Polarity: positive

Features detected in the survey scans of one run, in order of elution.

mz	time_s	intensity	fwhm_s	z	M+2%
403.116	930	1.6e4	9	-	-
117.589	930	8.0e3	34	-	-
188.019	933	1.6e4	77	-	-
158.081	935	1.5e4	10	-	-
224.185	935	1.4e4	20	-	-
308.000	935	1.1e4	36	-	-
609.234	935	7.6e3	13	-	-
266.227	937	6.6e3	51	-	-
249.206	939	1.7e4	49	-	-
380.022	939	1.6e4	225	-	-
199.108	939	1.3e4	13	-	-
143.118	939	1.3e4	52	-	-
1118.764	939	8.7e3	38	-	-
391.284	941	1.2e4	36	-	-
1102.620	941	8.4e3	62	-	-
308.269	941	7.4e3	38	-	-
405.201	941	6.2e3	29	-	-
540.604	941	5.9e3	18	-	-
381.035	943	1.6e4	38	-	-
359.748	943	1.5e4	38	-	-
539.612	943	1.2e4	25	-	-
610.296	943	1.2e4	55	-	-
469.339	943	5.5e3	27	-	-
810.936	946	1.5e4	46	-	-
304.641	946	1.5e4	270	-	-
188.017	946	1.4e4	106	-	-
1125.684	946	9.5e3	31	-	-
324.207	946	8.5e3	52	-	-
229.154	946	7.4e3	18	-	-
612.289	946	6.4e3	14	-	-
195.087	948	1.6e4	29	-	-
359.751	948	1.4e4	40	-	-
536.196	948	1.2e4	13	-	-
405.447	948	1.0e4	38	-	-
810.452	948	9.4e3	36	-	-
539.624	950	1.2e4	29	-	-
224.011	953	1.0e4	32	-	-
1121.730	955	1.0e4	82	-	-
1140.653	955	7.5e3	40	-	-
559.363	955	6.8e3	40	-	-
